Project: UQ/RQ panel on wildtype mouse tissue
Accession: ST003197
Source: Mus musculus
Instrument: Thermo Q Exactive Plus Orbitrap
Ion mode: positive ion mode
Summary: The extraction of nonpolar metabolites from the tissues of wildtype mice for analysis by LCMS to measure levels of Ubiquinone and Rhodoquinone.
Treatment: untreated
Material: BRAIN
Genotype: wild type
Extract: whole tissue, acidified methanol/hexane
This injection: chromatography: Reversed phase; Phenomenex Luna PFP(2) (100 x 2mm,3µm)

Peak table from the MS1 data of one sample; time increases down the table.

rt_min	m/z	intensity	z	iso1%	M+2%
0.67	855.572	4.6e4	-	-	-
0.67	804.030	2.4e4	-	-	-
0.67	768.263	8.7e4	-	-	-
0.67	784.578	3.3e4	-	-	-
0.67	908.531	3.0e4	-	-	-
0.67	781.567	2.5e4	-	-	-
0.67	829.516	2.4e4	-	-	-
0.67	806.517	8.3e4	-	-	-
0.68	768.846	8.1e4	-	-	-
0.68	882.534	7.5e4	-	-	-
0.68	837.515	4.6e4	-	-	-
0.68	863.485	2.4e4	-	-	-
0.68	758.568	6.9e4	1	48	-
0.68	674.509	4.3e4	-	-	-
0.68	908.504	2.3e4	-	-	-
0.68	812.629	5.9e4	-	-	-
0.68	800.020	4.1e4	-	-	-
0.68	862.515	2.6e4	-	-	-
0.68	845.473	2.5e4	-	-	-
0.69	866.456	3.6e4	-	-	-
0.69	821.619	2.8e4	-	-	-
0.69	620.433	2.6e4	-	-	-
0.69	923.631	5.2e4	-	-	-
0.69	899.627	5.8e4	1	50	-
0.69	835.519	2.7e4	-	-	-
0.69	907.641	4.9e4	-	-	-
0.69	602.275	3.1e4	-	-	-
0.69	844.484	2.7e4	-	-	-
0.69	875.627	2.4e4	-	-	-
0.69	603.284	2.4e4	-	-	-
0.69	756.559	2.3e4	-	-	-
0.70	762.592	8.2e4	1	42	-
0.70	804.556	7.9e4	-	-	-
0.70	808.575	7.9e4	-	-	-
0.70	657.360	4.0e4	-	-	-
0.70	924.624	3.5e4	-	-	-
0.70	616.187	2.3e4	-	-	-
0.70	834.592	4.3e4	-	-	-
0.70	809.609	3.9e4	-	-	-
0.71	854.573	9.5e4	-	-	-
0.71	834.489	3.8e4	-	-	-
0.71	858.530	3.7e4	-	-	-
0.71	811.615	5.4e4	-	-	-
0.71	801.688	4.6e4	-	-	-
0.71	874.487	2.7e4	-	-	-
0.71	758.579	5.5e4	-	-	-
0.71	820.506	3.1e4	-	-	-
0.71	848.475	2.9e4	-	-	-
0.71	686.203	2.3e4	-	-	-
0.72	886.558	4.1e4	-	-	-
0.72	893.495	3.9e4	-	-	-
0.72	866.474	2.7e4	1	81	-
0.72	837.527	7.8e4	-	-	-
0.72	910.558	7.0e4	-	-	-
0.72	889.577	5.4e4	-	-	-
0.72	883.539	4.5e4	-	-	-
0.72	900.558	2.6e4	1	87	-
0.72	805.575	3.5e4	-	-	-
0.72	856.522	6.3e4	-	-	-
0.72	625.517	5.8e4	-	-	-
0.73	928.584	7.3e4	1	47	-
0.73	859.536	4.1e4	-	-	-
0.73	928.776	4.8e4	-	-	-
0.73	601.336	4.8e4	-	-	-
0.73	908.526	3.7e4	-	-	-
0.73	692.523	2.9e4	-	-	-
0.73	900.549	2.6e4	-	-	-
0.73	903.572	2.5e4	-	-	-
0.73	765.516	5.5e4	-	-	-
0.73	833.442	5.4e4	-	-	-
0.73	838.507	5.1e4	-	-	-
0.73	914.457	2.5e4	-	-	-
0.74	911.561	5.7e4	-	-	-
0.74	921.490	2.7e4	-	-	-
0.74	829.489	7.7e4	-	-	-
0.74	809.494	6.2e4	-	-	-
0.74	850.576	4.0e4	-	-	-
0.74	917.518	3.0e4	-	-	-
0.74	947.504	2.3e4	-	-	-
0.74	892.497	5.6e4	-	-	-
0.74	847.471	3.8e4	-	-	-
0.74	858.560	3.7e4	-	-	-
0.74	871.482	2.6e4	-	-	-
0.74	822.468	5.4e4	-	-	-
0.74	851.655	4.9e4	-	-	-
0.74	902.570	4.3e4	-	-	-
0.74	850.597	4.2e4	-	-	-
0.74	857.525	3.5e4	-	-	-
0.74	949.520	3.3e4	1	64	-
0.74	907.599	2.9e4	-	-	-
0.74	923.503	2.6e4	-	-	-
0.75	834.529	5.7e4	-	-	-
0.75	848.567	4.1e4	-	-	-
0.75	820.453	7.0e4	-	-	-
0.75	916.533	5.8e4	-	-	-
0.75	788.504	5.5e4	1	43	-
0.75	758.557	4.8e4	-	-	-
0.75	914.445	4.3e4	-	-	-
0.75	842.495	3.4e4	-	-	-
0.75	853.653	5.4e4	-	-	-
0.75	804.513	5.2e4	-	-	-
0.75	902.599	4.1e4	-	-	-
0.75	898.482	4.1e4	1	64	-
0.75	922.485	3.6e4	-	-	-
0.75	896.476	2.4e4	-	-	-
0.75	812.621	5.0e4	-	-	-
0.75	854.490	4.8e4	-	-	-
0.75	773.529	4.2e4	-	-	-
0.75	821.484	3.0e4	-	-	-
0.75	894.499	2.6e4	-	-	-
0.75	848.554	2.5e4	-	-	-
0.75	875.504	2.4e4	-	-	-
0.76	784.522	8.1e4	1	34	-
0.76	801.544	3.1e4	-	-	-
0.76	920.471	3.0e4	-	-	-
0.76	872.483	2.2e4	-	-	-
0.76	837.513	8.5e4	-	-	-
0.76	890.462	2.8e4	-	-	-
0.77	843.501	2.2e4	-	-	-
0.77	833.519	7.7e4	-	-	-
0.77	897.482	2.4e4	-	-	-
0.77	606.296	2.6e4	-	-	-
0.77	914.458	2.6e4	-	-	-
0.77	803.576	3.7e4	-	-	-
0.78	833.450	5.6e4	-	-	-
0.78	892.488	4.8e4	-	-	-
0.78	792.162	2.4e4	-	-	-
0.79	803.591	4.4e4	-	-	-
0.79	809.590	3.1e4	-	-	-
0.79	893.497	2.9e4	-	-	-
0.79	855.572	4.5e4	-	-	-
0.79	877.496	3.5e4	-	-	-
0.79	902.571	3.3e4	-	-	-
0.79	797.575	3.4e4	-	-	-
0.80	861.531	3.4e4	-	-	-
0.80	803.582	4.4e4	-	-	-
0.80	820.617	5.3e4	-	-	-
0.81	808.575	7.6e4	-	-	-
0.81	828.504	5.6e4	-	-	-
0.81	834.589	4.2e4	-	-	-
0.81	610.181	2.5e4	-	-	-
0.81	718.800	2.5e4	-	-	-
0.81	812.630	6.4e4	-	-	-
0.81	834.507	5.7e4	-	-	-
0.81	866.455	3.8e4	-	-	-
0.81	847.488	3.3e4	-	-	-
0.81	844.491	3.6e4	-	-	-
0.82	856.537	4.1e4	-	-	-
0.82	784.595	3.8e4	-	-	-
0.82	886.549	3.3e4	-	-	-
0.82	768.928	2.9e4	-	-	-
0.82	777.270	2.8e4	-	-	-
0.82	783.521	2.6e4	-	-	-
0.82	837.524	5.8e4	-	-	-
0.82	744.332	3.1e4	-	-	-
0.82	736.574	2.7e4	-	-	-
0.83	854.577	8.6e4	-	-	-
0.83	772.568	4.3e4	-	-	-
0.83	769.848	3.1e4	-	-	-
0.83	808.599	7.7e4	1	60	-
0.83	886.559	3.8e4	-	-	-
0.83	835.521	3.4e4	-	-	-
0.83	848.476	2.8e4	1	69	-
0.83	847.479	2.8e4	-	-	-
0.83	812.027	2.6e4	-	-	-
0.83	882.531	7.0e4	-	-	-
0.83	866.452	4.7e4	-	-	-
0.83	784.593	3.7e4	-	-	-
0.83	861.523	3.4e4	-	-	-
0.83	821.621	2.8e4	-	-	-
0.83	792.056	2.7e4	-	-	-
0.84	844.476	3.7e4	-	-	-
0.84	877.510	2.8e4	-	-	-
0.84	765.527	5.8e4	-	-	-
0.84	763.575	2.9e4	-	-	-
0.85	834.491	5.1e4	-	-	-
0.85	759.574	3.5e4	-	-	-
0.85	871.487	2.2e4	-	-	-
0.85	856.520	5.0e4	-	-	-
0.85	910.558	4.6e4	-	-	-
0.85	730.570	3.8e4	-	-	-
0.85	859.522	2.7e4	-	-	-
0.85	768.179	2.4e4	-	-	-
0.86	803.583	4.4e4	-	-	-
0.86	840.552	6.2e4	1	47	-
0.86	838.510	3.8e4	-	-	-
0.86	739.550	3.0e4	-	-	-
0.86	829.520	2.9e4	-	-	-
0.86	834.501	5.6e4	-	-	-
0.86	788.023	3.2e4	-	-	-
0.86	804.030	2.6e4	-	-	-
0.86	825.476	2.2e4	-	-	-
0.87	908.525	2.9e4	-	-	-
0.87	768.928	2.5e4	-	-	-
0.87	806.515	8.7e4	-	-	-
0.87	782.524	4.0e4	-	-	-
0.87	877.511	2.9e4	-	-	-
0.87	824.474	2.4e4	-	-	-
0.87	832.495	5.1e4	-	-	-
0.88	859.540	3.6e4	-	-	-
0.88	883.521	2.9e4	-	-	-
0.88	784.593	4.1e4	-	-	-
0.88	844.483	3.4e4	-	-	-
0.88	867.464	2.5e4	-	-	-
0.88	834.498	6.4e4	-	-	-
0.88	772.565	5.1e4	-	-	-
0.88	856.512	4.6e4	-	-	-
0.88	876.499	6.3e4	-	-	-
0.88	797.574	6.0e4	-	-	-
0.88	692.521	2.3e4	1	53	-
0.88	858.508	3.0e4	-	-	-
0.88	833.495	2.6e4	-	-	-
0.89	744.777	4.7e4	-	-	-
0.89	853.508	3.9e4	-	-	-
0.89	862.513	2.9e4	-	-	-
0.89	739.548	2.9e4	-	-	-
0.89	601.334	2.8e4	-	-	-
0.89	773.492	8.5e4	-	-	-
0.89	820.507	3.2e4	1	59	-
0.89	789.487	2.6e4	-	-	-
0.89	692.525	2.5e4	1	49	-
0.89	856.527	4.7e4	-	-	-
0.89	832.511	4.5e4	-	-	-
0.90	859.524	2.7e4	-	-	-
0.91	856.513	5.3e4	-	-	-
0.91	844.491	3.2e4	-	-	-
0.91	806.514	7.4e4	-	-	-
0.91	803.576	4.7e4	-	-	-
0.91	867.473	2.6e4	-	-	-
0.92	806.525	7.4e4	-	-	-
0.92	855.574	4.7e4	-	-	-
0.92	832.500	4.5e4	-	-	-
0.92	822.476	3.6e4	-	-	-
0.92	817.551	3.1e4	-	-	-
0.92	861.534	4.0e4	-	-	-
0.92	877.501	4.3e4	-	-	-
0.93	831.488	6.4e4	-	-	-
0.93	838.509	4.3e4	-	-	-
0.93	853.519	3.2e4	-	-	-
0.93	792.047	2.9e4	-	-	-
0.93	739.549	2.8e4	-	-	-
0.94	883.544	3.9e4	-	-	-
0.94	845.488	2.5e4	-	-	-
0.94	912.564	2.4e4	-	-	-
0.95	744.332	3.5e4	-	-	-
0.95	768.180	2.3e4	-	-	-
0.95	782.577	4.1e4	-	-	-
0.95	768.929	2.4e4	-	-	-
0.95	806.535	7.7e4	-	-	-
0.95	844.490	3.5e4	-	-	-
0.95	821.623	3.0e4	-	-	-
0.95	763.588	2.8e4	-	-	-
0.96	856.513	4.5e4	1	67	-
0.96	821.509	2.4e4	-	-	-
0.96	832.502	4.8e4	-	-	-
0.97	808.599	9.4e4	-	-	-
0.97	858.509	3.5e4	-	-	-
0.97	829.512	2.7e4	-	-	-
0.97	874.482	2.4e4	-	-	-
0.97	756.559	2.7e4	-	-	-
0.97	822.462	3.4e4	-	-	-
0.97	833.485	2.3e4	-	-	-
0.98	886.546	4.1e4	-	-	-
0.98	867.469	2.6e4	-	-	-
0.98	835.519	3.7e4	-	-	-
0.98	861.528	3.9e4	-	-	-
0.98	796.031	2.3e4	-	-	-
0.99	801.542	3.3e4	-	-	-
0.99	874.477	2.7e4	-	-	-
0.99	701.535	4.1e4	-	-	-
0.99	745.835	2.2e4	-	-	-
1.00	832.505	4.9e4	-	-	-
1.00	783.550	2.3e4	-	-	-
1.00	688.530	5.6e4	-	-	-
1.00	853.510	4.0e4	-	-	-
1.00	908.528	3.1e4	-	-	-
1.00	805.556	4.5e4	-	-	-
1.00	877.510	3.0e4	-	-	-
1.01	859.526	3.2e4	-	-	-
1.01	689.525	2.5e4	-	-	-
1.01	834.504	7.5e4	-	-	-
1.01	869.470	3.5e4	-	-	-
1.01	812.631	5.8e4	-	-	-
1.01	835.511	4.1e4	-	-	-
1.01	883.521	3.2e4	-	-	-
1.01	792.052	2.9e4	-	-	-
1.02	763.592	3.5e4	-	-	-
1.02	756.559	2.9e4	-	-	-
1.02	739.550	2.7e4	-	-	-
1.02	784.593	4.4e4	-	-	-
1.02	856.525	4.8e4	-	-	-
1.02	845.484	2.4e4	-	-	-
1.03	644.496	4.0e4	1	39	-
1.03	782.556	3.6e4	-	-	-
1.03	858.490	2.8e4	-	-	-
1.03	833.474	2.3e4	-	-	-
1.03	864.519	2.2e4	-	-	-
1.03	817.550	2.8e4	-	-	-
1.04	861.520	3.0e4	-	-	-
1.04	600.470	2.4e4	-	-	-
1.04	686.202	2.4e4	-	-	-
1.04	763.577	2.3e4	-	-	-
1.04	792.799	3.6e4	-	-	-
1.04	840.540	3.6e4	-	-	-
1.05	821.516	2.5e4	-	-	-
1.05	828.506	5.3e4	-	-	-
1.05	883.541	4.1e4	-	-	-
1.05	783.524	2.7e4	-	-	-
1.05	801.556	4.0e4	-	-	-
1.05	869.480	2.9e4	-	-	-
1.05	822.491	2.5e4	-	-	-
1.05	812.629	5.4e4	-	-	-
1.05	678.483	2.2e4	-	-	-
1.06	838.512	4.4e4	-	-	-
1.06	850.488	3.4e4	-	-	-
1.06	867.463	2.3e4	-	-	-
1.06	856.514	4.4e4	-	-	-
1.06	861.534	3.9e4	-	-	-
1.06	835.506	3.5e4	-	-	-
1.07	928.753	3.9e4	-	-	-
1.07	600.475	2.7e4	-	-	-
1.07	800.029	2.4e4	-	-	-
1.07	744.332	3.2e4	-	-	-
1.07	912.564	2.9e4	-	-	-
1.07	869.465	3.2e4	1	71	-
1.07	862.515	3.0e4	-	-	-
1.07	780.028	2.2e4	-	-	-
1.07	803.586	6.0e4	-	-	-
1.08	806.536	6.7e4	-	-	-
1.08	844.463	4.1e4	-	-	-
1.08	830.499	9.8e4	1	56	-
1.08	833.475	2.7e4	-	-	-
1.08	867.465	2.6e4	-	-	-
1.08	859.524	2.6e4	-	-	-
1.08	784.593	4.0e4	-	-	-
1.08	928.777	4.0e4	-	-	-
1.08	804.030	2.8e4	-	-	-
1.08	743.546	2.5e4	-	-	-
1.08	822.485	2.8e4	-	-	-
1.08	847.493	2.6e4	-	-	-
1.08	811.618	5.1e4	-	-	-
1.08	835.519	3.5e4	-	-	-
1.09	832.502	5.0e4	-	-	-
1.09	877.505	3.8e4	-	-	-
1.09	837.523	5.3e4	-	-	-
1.09	831.482	5.1e4	-	-	-
1.09	792.799	3.2e4	-	-	-
1.09	776.856	7.8e4	-	-	-
1.09	776.794	6.0e4	-	-	-
1.09	744.831	4.9e4	-	-	-
1.09	848.479	2.6e4	-	-	-
1.09	833.485	2.4e4	-	-	-
1.10	776.264	8.0e4	-	-	-
1.10	858.508	3.3e4	-	-	-
1.10	800.022	2.5e4	-	-	-
1.10	869.476	3.4e4	1	50	-
1.11	807.500	4.2e4	-	-	-
1.11	796.031	2.7e4	-	-	-
1.11	874.482	2.6e4	-	-	-
1.11	883.542	3.6e4	-	-	-
1.11	782.556	3.4e4	-	-	-
1.12	808.599	7.5e4	-	-	-
1.12	844.484	3.5e4	-	-	-
1.12	925.511	2.8e4	-	-	-
1.12	837.526	5.9e4	-	-	-
1.12	832.486	4.4e4	1	54	-
1.12	792.045	2.3e4	-	-	-
1.12	808.575	6.9e4	-	-	-
1.12	857.524	2.7e4	-	-	-
1.12	912.558	2.4e4	-	-	-
1.13	898.483	2.5e4	-	-	-
1.13	882.523	5.8e4	-	-	-
1.13	867.472	2.5e4	-	-	-
1.13	928.777	4.5e4	-	-	-
1.13	847.491	2.3e4	-	-	-
1.13	844.462	3.9e4	-	-	-
1.14	805.563	5.2e4	-	-	-
1.14	911.560	4.5e4	-	-	-
1.14	743.547	2.2e4	-	-	-
1.14	797.584	3.1e4	-	-	-
1.14	831.480	5.1e4	-	-	-
1.14	833.471	2.7e4	-	-	-
1.15	708.514	3.0e4	1	47	-
1.15	835.519	4.5e4	-	-	-
1.15	883.525	3.4e4	-	-	-
1.15	902.571	2.4e4	-	-	-
1.15	864.525	2.3e4	-	-	-
1.15	797.574	2.8e4	-	-	-
1.16	845.487	2.5e4	-	-	-
1.16	658.510	4.6e4	-	-	-
1.16	829.511	3.2e4	-	-	-
1.16	806.544	7.2e4	-	-	-
1.16	910.553	4.1e4	-	-	-
1.16	892.494	4.0e4	-	-	-
1.16	858.506	3.0e4	-	-	-
1.17	821.626	2.5e4	-	-	-
1.17	844.474	3.8e4	-	-	-
1.17	856.515	4.7e4	-	-	-
1.17	835.506	4.3e4	-	-	-
1.17	772.568	4.3e4	-	-	-
